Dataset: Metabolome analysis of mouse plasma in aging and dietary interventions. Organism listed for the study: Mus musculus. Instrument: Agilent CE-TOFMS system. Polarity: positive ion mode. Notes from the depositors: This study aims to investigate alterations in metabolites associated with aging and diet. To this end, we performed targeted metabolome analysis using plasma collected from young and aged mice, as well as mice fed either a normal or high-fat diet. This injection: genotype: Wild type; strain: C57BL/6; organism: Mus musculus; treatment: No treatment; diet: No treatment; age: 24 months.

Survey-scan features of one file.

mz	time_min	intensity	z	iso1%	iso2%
83.149	33.85	2.5e3	-	-	-
97.172	33.87	3.8e3	-	-	-
122.059	33.87	2.5e3	-	-	-
67.418	33.88	2.3e3	-	-	-
64.951	33.88	2.2e3	-	-	-
67.332	33.90	2.5e3	-	-	-
97.216	33.90	2.3e3	-	-	-
51.105	33.93	2.4e3	-	-	-
425.219	33.94	6.9e3	-	-	-
101.013	33.94	2.1e3	-	-	-
68.017	33.95	4.1e3	-	-	-
67.247	33.97	2.8e3	-	-	-
97.202	33.97	2.3e3	-	-	-
129.033	33.98	6.9e3	-	-	-
297.239	33.98	2.8e3	-	-	-
66.808	33.99	3.8e3	-	-	-
66.029	34.02	8.5e3	-	-	-
165.015	34.02	2.6e3	-	-	-
101.009	34.02	2.2e3	-	-	-
116.986	34.03	5.2e3	-	-	-
66.390	34.05	6.2e3	-	-	-
426.220	34.05	2.2e3	-	-	-
153.035	34.06	7.0e3	-	-	-
68.022	34.06	4.2e3	-	-	-
64.984	34.06	2.7e3	-	-	-
66.024	34.07	8.7e3	-	-	-
101.012	34.07	2.2e3	-	-	-
162.991	34.08	4.8e3	-	-	-
67.021	34.08	3.2e3	-	-	-
197.229	34.09	2.5e3	-	-	-
129.029	34.10	7.2e3	-	-	-
67.484	34.10	2.3e3	-	-	-
68.075	34.12	3.0e3	-	-	-
425.212	34.14	6.3e3	-	-	-
153.031	34.15	7.4e3	-	-	-
66.352	34.15	6.3e3	-	-	-
165.008	34.15	2.7e3	-	-	-
107.069	34.18	3.8e3	-	-	-
66.766	34.18	3.8e3	-	-	-
68.023	34.19	3.9e3	-	-	-
